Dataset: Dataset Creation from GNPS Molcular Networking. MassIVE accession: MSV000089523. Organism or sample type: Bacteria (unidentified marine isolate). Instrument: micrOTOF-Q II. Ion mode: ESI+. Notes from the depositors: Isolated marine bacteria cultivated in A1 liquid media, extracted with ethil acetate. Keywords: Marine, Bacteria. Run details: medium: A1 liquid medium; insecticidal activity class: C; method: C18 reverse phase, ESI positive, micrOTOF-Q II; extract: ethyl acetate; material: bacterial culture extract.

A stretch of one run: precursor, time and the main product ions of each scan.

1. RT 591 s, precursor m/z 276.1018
{95.079 <22> 107.080 <42> 116.054 <19> 128.066 <32> 130.062 <138> 131.076 <19> 139.052 <19> 143.068 <39> 146.051 <26> 230.105 <20> 248.094 <20> 257.077 <19> 260.094 <25> 276.100 <1000>}

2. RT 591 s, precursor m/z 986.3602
{243.086 <341> 265.064 <337> 395.133 <101> 485.172 <1000> 486.163 <587> 487.165 <125> 502.179 <159> 504.125 <105> 507.141 <308> 523.982 <105> 577.206 <109> 578.193 <129> 746.206 <101> 758.225 <107>}

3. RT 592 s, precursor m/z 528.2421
{95.021 <73> 130.063 <602> 131.063 <172> 243.092 <82> 283.100 <74> 284.077 <76> 284.138 <113> 286.154 <1000> 287.145 <81> 342.106 <65> 366.145 <122> 448.149 <68> 512.261 <70> 526.232 <140>}

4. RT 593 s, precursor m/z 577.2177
{293.102 <18> 294.110 <20> 421.143 <42> 422.145 <20> 423.152 <46> 448.157 <22> 459.151 <22> 460.170 <27> 461.160 <20> 549.192 <24> 550.193 <26> 560.181 <33> 561.193 <26> 577.211 <1000>}

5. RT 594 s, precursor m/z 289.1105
{99.086 <13> 102.041 <29> 103.046 <14> 117.053 <19> 120.042 <14> 127.085 <13> 129.048 <40> 130.060 <47> 266.080 <17> 267.088 <23> 268.098 <22> 280.089 <15> 281.099 <18> 289.109 <1000>}

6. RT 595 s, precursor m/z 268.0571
{95.045 <278> 102.042 <376> 103.055 <322> 105.062 <488> 107.068 <259> 111.081 <239> 129.058 <1000> 130.064 <361> 133.051 <625> 142.073 <239> 156.074 <268> 239.172 <205> 259.002 <234> 266.088 <224>}

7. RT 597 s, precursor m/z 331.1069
{103.051 <12> 116.055 <10> 117.056 <17> 130.063 <163> 131.072 <16> 142.063 <6> 158.059 <32> 269.105 <7> 270.104 <6> 288.138 <7> 296.120 <6> 312.185 <10> 329.135 <9> 331.107 <1000>}

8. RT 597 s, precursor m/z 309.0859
{101.062 <366> 120.079 <1000> 128.043 <597> 137.062 <455> 263.099 <537> 265.123 <739> 266.106 <380> 276.132 <403> 284.130 <448> 289.115 <440> 290.095 <552> 292.066 <783> 293.132 <821> 307.131 <649>}

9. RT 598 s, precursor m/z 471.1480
{263.082 <288> 264.083 <46> 281.087 <22> 282.115 <22> 291.076 <101> 309.085 <1000> 310.091 <203> 469.205 <24>}

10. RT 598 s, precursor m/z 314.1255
{143.068 <29> 144.072 <26> 154.061 <26> 156.082 <19> 182.090 <23> 267.105 <37> 269.102 <24> 270.101 <27> 282.092 <22> 284.135 <26> 294.121 <53> 298.147 <46> 312.137 <61> 314.127 <1000>}

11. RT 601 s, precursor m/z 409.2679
{122.060 <35> 130.063 <91> 136.078 <30> 158.054 <30> 262.216 <46> 277.037 <25> 290.214 <203> 291.219 <56> 308.220 <81> 347.270 <106> 348.264 <35> 391.261 <27> 407.187 <66> 409.266 <1000>}

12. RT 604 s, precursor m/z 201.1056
{91.050 <546> 93.038 <392> 95.053 <649> 103.051 <1000> 104.048 <474> 107.055 <876> 117.055 <825> 119.081 <423> 121.065 <557> 123.021 <516> 131.043 <567> 134.061 <402> 157.094 <464> 181.079 <495>}
